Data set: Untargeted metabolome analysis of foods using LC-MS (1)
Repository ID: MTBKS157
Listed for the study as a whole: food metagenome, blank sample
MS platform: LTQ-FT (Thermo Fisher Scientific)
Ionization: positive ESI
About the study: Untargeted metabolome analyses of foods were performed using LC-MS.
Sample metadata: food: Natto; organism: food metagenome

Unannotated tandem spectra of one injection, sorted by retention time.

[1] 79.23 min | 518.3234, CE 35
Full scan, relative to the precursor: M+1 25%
501.408/1.00|500.404/0.45|447.480/0.03|185.131/0.22|184.066/0.86

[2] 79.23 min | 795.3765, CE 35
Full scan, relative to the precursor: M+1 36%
785.702/0.21|780.969/0.16|777.673/0.56|776.763/0.94|775.160/0.18|736.718/0.12|723.652/0.15|705.714/0.12|696.439/0.12|694.966/0.18|664.023/0.17|663.192/0.15|645.584/0.25|630.418/0.12|623.308/0.31|615.624/0.20|557.372/1.00|542.139/0.24|532.648/0.13|478.052/0.23|460.563/0.15|410.399/0.14

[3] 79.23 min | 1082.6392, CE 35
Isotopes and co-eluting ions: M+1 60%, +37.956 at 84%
1064.684/0.43|1064.057/0.36|1018.745/0.62|1008.673/0.89|1000.021/0.49|999.259/1.00|978.570/0.30|972.207/0.95|968.577/0.41|955.652/0.65|930.616/0.54|927.735/0.66|915.809/0.17|804.973/0.27|631.641/0.95

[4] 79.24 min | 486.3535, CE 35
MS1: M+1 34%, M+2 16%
468.333/1.00|440.334/0.45|355.389/0.83|329.364/0.32

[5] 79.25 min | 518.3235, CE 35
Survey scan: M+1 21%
501.415/0.36|500.367/1.00|185.009/0.04|184.001/0.71

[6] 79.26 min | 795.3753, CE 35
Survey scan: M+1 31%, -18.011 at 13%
777.644/0.52|776.895/0.27|765.269/0.23|760.230/0.18|736.414/0.22|733.534/0.19|729.182/0.18|724.604/0.17|721.206/0.17|696.649/0.16|664.515/0.24|655.551/0.23|647.127/0.16|635.241/0.21|578.035/0.33|557.333/1.00|551.854/0.15|512.536/0.35|499.389/0.23|465.286/0.16|278.235/0.31|260.029/0.33

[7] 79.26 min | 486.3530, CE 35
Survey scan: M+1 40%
468.359/1.00|440.355/0.39|355.335/0.67|329.367/0.30

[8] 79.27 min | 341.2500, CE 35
323.275/1.00|305.278/0.03|247.210/0.05

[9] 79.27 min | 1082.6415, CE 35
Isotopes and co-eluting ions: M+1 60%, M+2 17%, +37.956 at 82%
1056.819/0.74|1055.190/1.00|1005.018/0.69|924.716/0.53|908.658/0.86|825.585/0.67|653.360/0.48|552.721/0.65

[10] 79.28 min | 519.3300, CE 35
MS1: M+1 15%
501.394/0.82|500.422/1.00|471.894/0.03|427.055/0.03|185.086/0.18|184.031/0.91

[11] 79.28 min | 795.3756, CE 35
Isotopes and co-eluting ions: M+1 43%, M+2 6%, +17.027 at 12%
778.987/0.31|777.556/0.22|776.567/0.48|758.956/0.19|736.298/0.11|729.242/0.16|728.496/0.27|706.279/0.13|697.591/0.12|696.581/0.09|689.971/0.12|664.807/0.11|661.360/0.11|656.712/0.22|646.449/0.11|636.467/0.20|557.461/1.00|456.300/0.14|397.399/0.14|391.267/0.10|245.233/0.09|223.275/0.08

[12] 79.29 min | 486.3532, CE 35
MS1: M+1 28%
468.389/1.00|440.291/0.34|355.355/0.59|329.348/0.26

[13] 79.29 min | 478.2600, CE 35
460.236/0.06|337.307/1.00

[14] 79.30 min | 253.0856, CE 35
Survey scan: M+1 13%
238.225/0.17|235.921/0.07|235.195/1.00|234.183/0.07|225.180/0.18|224.276/0.10|217.186/0.15|212.998/0.04|210.076/0.04|207.150/0.09|184.865/0.07|179.138/0.08|178.034/0.04|175.221/0.06|169.108/0.04|163.079/0.07|152.149/0.04|150.958/0.53|128.955/0.06|124.962/0.12|120.981/0.04|103.006/0.05

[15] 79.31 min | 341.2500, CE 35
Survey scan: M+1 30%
323.258/1.00

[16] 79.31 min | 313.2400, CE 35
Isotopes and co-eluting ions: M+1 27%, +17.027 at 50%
295.199/1.00|277.245/0.09|200.119/0.03

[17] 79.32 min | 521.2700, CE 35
512.012/0.04|504.268/0.04|503.383/1.00|502.717/0.43|500.933/0.04|460.381/0.07|453.940/0.05|416.335/0.16|415.294/0.08|336.238/0.25|335.252/0.08|262.195/0.07|261.176/0.04|244.274/0.04|185.185/0.06|184.115/0.03

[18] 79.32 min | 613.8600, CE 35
596.395/0.37|595.550/1.00|589.453/0.14|584.074/0.33|582.396/0.26|581.365/0.57|567.639/0.28|563.180/0.14|552.334/0.21|542.826/0.23|523.339/0.15|501.270/0.15|496.296/0.14|489.474/0.18|482.022/0.25|413.342/0.17|408.123/0.16|396.997/0.51|355.177/0.17|353.181/0.17|331.236/0.18|206.989/0.19

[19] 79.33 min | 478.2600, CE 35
460.314/0.06|337.279/1.00

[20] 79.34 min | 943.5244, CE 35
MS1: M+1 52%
913.295/1.00|910.981/0.15|845.623/0.22|835.265/0.17|831.494/0.14|824.643/0.07|763.465/0.12|671.799/0.12|668.554/0.10|645.597/0.11|607.698/0.25|593.360/0.11|584.864/0.13|583.683/0.09|528.211/0.06|521.172/0.08|516.324/0.08|473.187/0.20|466.181/0.28|465.489/0.09|413.363/0.07|410.704/0.18

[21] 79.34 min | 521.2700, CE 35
511.986/0.03|503.294/1.00|502.358/0.42|499.400/0.04|416.261/0.14|415.465/0.10|390.282/0.06|336.362/0.23|335.309/0.05|186.021/0.04|185.127/0.09|183.946/0.05

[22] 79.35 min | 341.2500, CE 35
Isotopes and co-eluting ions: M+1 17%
323.310/1.00|247.241/0.04

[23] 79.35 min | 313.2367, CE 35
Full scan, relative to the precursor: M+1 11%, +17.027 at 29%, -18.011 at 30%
295.294/1.00|277.224/0.08|267.238/0.03

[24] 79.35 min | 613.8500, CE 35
604.477/0.25|596.490/1.00|595.402/0.34|564.414/0.11|553.658/0.12|552.021/0.63|546.148/0.34|521.240/0.09|515.046/0.25|498.064/0.13|490.425/0.08|483.484/0.10|468.144/0.11|463.276/0.13|458.225/0.19|451.499/0.27|422.244/0.10|403.093/0.07|401.264/0.29|397.297/0.23|345.064/0.09|271.268/0.12

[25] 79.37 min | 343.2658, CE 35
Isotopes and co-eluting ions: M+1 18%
325.321/1.00|307.152/0.07

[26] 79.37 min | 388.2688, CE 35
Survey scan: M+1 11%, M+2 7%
370.270/1.00|352.268/0.19|342.078/0.06|148.024/0.03|129.953/0.06

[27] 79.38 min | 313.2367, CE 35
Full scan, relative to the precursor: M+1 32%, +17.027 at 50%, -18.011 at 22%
295.173/1.00|277.146/0.14

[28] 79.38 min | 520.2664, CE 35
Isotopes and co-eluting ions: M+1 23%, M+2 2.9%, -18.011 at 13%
503.257/1.00|502.367/0.41|457.424/0.04|416.259/0.10|415.308/0.03|414.036/0.05|336.363/0.16|184.139/0.05

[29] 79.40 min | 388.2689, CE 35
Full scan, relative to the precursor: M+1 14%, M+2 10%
370.328/1.00|352.295/0.26|342.218/0.10|148.010/0.05

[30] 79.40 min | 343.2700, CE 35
325.356/1.00|324.747/0.07

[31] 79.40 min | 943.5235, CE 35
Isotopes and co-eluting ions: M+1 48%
925.430/0.31|921.180/1.00|916.483/0.69|912.575/0.58|907.149/0.90|858.465/0.35|855.645/0.42|830.752/0.34|814.758/0.33|779.427/0.39|760.585/0.14|758.850/0.26|755.097/0.49|703.184/0.47|646.210/0.20|618.793/0.11|598.771/0.43|581.481/0.11|516.319/0.24|509.173/0.12|482.930/0.28|478.555/0.13

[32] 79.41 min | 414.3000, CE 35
405.392/0.06|397.357/0.31|396.380/0.45|395.729/0.13|382.996/0.11|377.931/0.07|367.942/0.04|340.189/0.05|297.087/0.08|287.015/0.04|283.333/0.06|279.321/0.04|268.056/0.07|256.183/0.04|249.106/0.04|240.201/0.04|203.037/0.03|146.959/1.00|136.094/0.04|130.021/0.30

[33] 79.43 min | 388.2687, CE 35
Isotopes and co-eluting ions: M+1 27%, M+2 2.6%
370.228/1.00|352.168/0.21|342.123/0.09|148.063/0.05|129.941/0.04

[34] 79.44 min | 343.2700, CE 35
325.281/1.00|307.178/0.04

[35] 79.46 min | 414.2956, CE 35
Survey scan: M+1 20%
407.987/0.03|398.100/0.03|397.280/0.48|396.278/0.73|378.171/0.05|368.143/0.05|346.758/0.04|340.301/0.06|312.001/0.03|297.112/0.03|277.886/0.08|268.336/0.16|249.259/0.04|242.267/0.03|147.038/1.00|129.872/0.19

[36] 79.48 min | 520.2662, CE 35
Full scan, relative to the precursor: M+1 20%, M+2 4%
502.274/1.00|501.603/0.23|415.235/0.40|335.360/0.32|261.128/0.24|243.078/0.10|183.984/0.05

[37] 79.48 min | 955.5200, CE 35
946.331/0.17|943.201/0.28|940.976/0.28|936.483/0.15|928.756/0.88|925.538/0.15|917.697/0.54|910.024/0.25|883.110/0.18|824.127/0.76|769.411/0.44|742.502/0.19|740.614/0.18|719.457/0.44|711.480/0.33|676.667/0.27|580.056/0.15|553.315/0.20|536.997/0.25|478.105/1.00|368.404/0.26|337.317/0.78

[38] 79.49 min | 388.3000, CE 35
370.219/1.00|352.257/0.24|342.177/0.08|147.910/0.05|129.980/0.05

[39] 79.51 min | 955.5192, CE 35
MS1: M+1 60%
938.471/0.28|937.678/0.27|911.963/0.33|899.914/0.29|897.671/0.18|895.887/0.12|894.498/0.17|892.525/0.12|812.473/0.17|780.733/0.16|777.684/0.16|742.432/0.16|731.905/0.14|722.538/0.16|678.500/0.11|641.406/0.17|628.953/0.14|530.503/0.12|523.308/0.29|485.578/0.17|478.211/1.00|337.364/0.77

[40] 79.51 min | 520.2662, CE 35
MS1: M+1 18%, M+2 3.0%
502.334/1.00|501.599/0.37|415.177/0.25|335.367/0.22|261.188/0.09|184.115/0.09

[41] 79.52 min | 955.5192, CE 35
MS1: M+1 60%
937.826/1.00|920.866/0.31|902.411/0.21|895.762/0.34|894.446/0.29|874.395/0.29|855.772/0.24|833.445/0.19|812.423/0.19|776.317/0.45|774.981/0.36|770.374/0.24|768.360/0.22|748.067/0.17|743.219/0.40|735.541/0.19|674.260/0.18|626.568/0.19|549.468/0.33|545.358/0.35|478.217/0.33|337.402/0.49

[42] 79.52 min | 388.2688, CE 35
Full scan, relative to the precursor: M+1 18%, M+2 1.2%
371.256/1.00|370.256/0.33|353.271/0.17|352.227/0.08|343.191/0.07|341.985/0.06|148.066/0.06|129.999/0.06

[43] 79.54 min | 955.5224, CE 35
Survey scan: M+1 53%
937.738/0.47|923.591/0.15|919.864/0.17|913.823/0.56|906.066/0.16|890.076/0.19|850.658/0.24|847.708/0.15|838.573/0.14|833.533/0.15|825.499/0.19|803.569/0.21|780.327/0.22|775.584/0.54|727.950/0.15|649.370/0.14|586.411/0.14|497.428/0.14|478.036/1.00|438.466/0.16|417.384/0.24|373.909/0.19

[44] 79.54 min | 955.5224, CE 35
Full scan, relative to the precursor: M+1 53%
940.733/0.37|939.648/0.43|938.995/0.24|937.834/1.00|920.957/0.73|896.526/0.16|881.410/0.48|869.264/0.26|832.407/0.15|829.982/0.83|825.582/0.36|824.974/0.49|784.501/0.14|765.757/0.21|743.476/0.31|734.220/0.16|677.750/0.14|635.910/0.37|631.587/0.18|584.426/0.16|522.136/0.31|384.139/0.17

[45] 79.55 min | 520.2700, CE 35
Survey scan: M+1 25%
502.358/1.00|501.592/0.38|415.282/0.21|335.380/0.20|243.129/0.03|185.201/0.03|184.080/0.09

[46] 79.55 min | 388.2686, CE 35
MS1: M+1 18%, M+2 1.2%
371.308/1.00|370.237/0.60|353.291/0.23|352.200/0.17|343.094/0.09|342.127/0.05|147.941/0.07|129.996/0.06

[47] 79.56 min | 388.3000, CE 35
370.240/1.00|352.306/0.21|342.174/0.08|148.009/0.06|129.933/0.03

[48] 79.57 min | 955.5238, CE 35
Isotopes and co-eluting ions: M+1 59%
938.499/1.00|929.427/0.11|895.642/0.33|892.298/0.25|822.683/0.14|817.386/0.79|800.716/0.27|743.331/0.13|733.606/0.55|728.500/0.31|701.168/0.44|685.236/0.16|668.499/0.61|648.211/0.79|614.964/0.15|541.484/0.07|533.118/0.12|478.533/0.12|454.992/0.69|403.477/0.29

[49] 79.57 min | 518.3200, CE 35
509.081/0.03|500.412/1.00|474.999/0.03|440.221/0.04|184.083/0.75

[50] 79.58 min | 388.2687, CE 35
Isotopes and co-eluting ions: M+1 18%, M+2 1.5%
371.275/0.93|370.267/1.00|353.296/0.20|352.248/0.26|343.237/0.08|342.111/0.09|223.157/0.03|148.033/0.11|130.022/0.07

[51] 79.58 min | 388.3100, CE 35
370.252/1.00|352.267/0.21|342.150/0.11|147.977/0.07|129.970/0.05

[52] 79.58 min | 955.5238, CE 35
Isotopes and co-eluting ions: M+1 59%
939.043/0.96|929.828/0.40|913.252/0.43|900.938/0.39|898.976/0.54|897.799/0.70|896.018/1.00|850.540/0.24|842.804/0.26|826.411/0.24|825.471/0.35|811.306/0.30|782.250/0.18|780.705/0.21|774.780/0.26|752.375/0.19|737.680/0.44|728.125/0.29|697.582/0.23|684.954/0.21|677.486/0.34|489.397/0.23

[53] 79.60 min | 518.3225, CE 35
509.503/0.04|500.396/1.00|497.920/0.04|184.010/0.75

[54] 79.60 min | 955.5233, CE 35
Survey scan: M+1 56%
941.690/0.74|939.784/0.43|938.549/0.26|923.524/0.30|907.042/0.27|890.968/0.52|887.293/0.30|884.024/0.45|856.506/0.31|840.660/0.31|838.421/0.78|830.912/1.00|829.520/0.25|826.439/0.39|795.601/0.25|794.466/0.27|659.733/0.39|641.525/0.24|569.848/0.30|531.030/0.52|525.480/0.57|331.175/0.24

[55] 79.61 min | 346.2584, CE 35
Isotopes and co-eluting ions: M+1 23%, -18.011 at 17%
328.262/1.00|315.200/0.03|310.251/0.08|293.197/0.03|105.949/0.04

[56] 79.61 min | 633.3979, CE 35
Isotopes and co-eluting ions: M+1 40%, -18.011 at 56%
616.574/0.83|615.467/0.29|611.039/0.55|610.081/0.53|608.872/0.92|601.426/0.25|600.589/0.31|599.677/0.37|590.383/0.44|573.055/0.24|571.447/0.23|555.421/0.29|546.713/0.41|533.932/0.33|521.662/0.65|510.387/0.68|507.221/0.28|504.954/0.22|485.956/1.00|351.084/0.40|323.304/0.61|271.189/0.32

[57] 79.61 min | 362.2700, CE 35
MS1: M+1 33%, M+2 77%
345.092/0.04|344.250/0.61|340.398/0.05|331.110/0.03|321.303/0.05|313.234/0.10|306.211/0.03|300.225/0.03|292.144/0.15|282.108/0.05|280.311/0.10|268.044/0.06|261.300/1.00|254.215/0.06|248.958/0.04|243.256/0.60|226.171/0.04|221.263/0.07|173.086/0.09|168.195/0.04|123.019/0.04|121.098/0.04

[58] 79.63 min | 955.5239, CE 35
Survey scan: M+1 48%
939.593/0.91|921.483/0.73|915.854/0.23|905.177/0.94|896.328/0.62|887.563/0.25|884.402/0.63|878.647/0.97|876.135/0.64|873.183/0.26|846.448/0.79|827.533/0.26|814.275/1.00|795.590/0.28|792.617/0.40|781.745/0.33|780.474/0.38|719.361/0.22|714.681/0.38|656.847/0.28|616.376/0.26|602.231/0.44

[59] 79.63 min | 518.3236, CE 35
500.345/1.00|497.349/0.07|184.040/0.88

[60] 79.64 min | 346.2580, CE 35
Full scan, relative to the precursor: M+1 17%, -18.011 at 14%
328.940/0.04|328.231/1.00|310.205/0.04|300.059/0.03|297.261/0.06|215.072/0.04|191.089/0.04|105.970/0.03

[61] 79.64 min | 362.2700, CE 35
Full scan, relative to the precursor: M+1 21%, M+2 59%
353.873/0.08|345.175/0.06|344.248/0.43|327.358/0.03|316.366/0.04|313.236/0.03|282.053/0.03|277.179/0.04|268.286/0.05|266.334/0.04|261.260/1.00|252.267/0.04|243.238/0.52|233.192/0.03|177.193/0.08

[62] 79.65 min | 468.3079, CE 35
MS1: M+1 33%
450.337/1.00|424.173/0.03|184.085/0.15

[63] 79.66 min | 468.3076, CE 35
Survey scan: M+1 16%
450.427/1.00|449.806/0.08|270.171/0.04|184.084/0.14
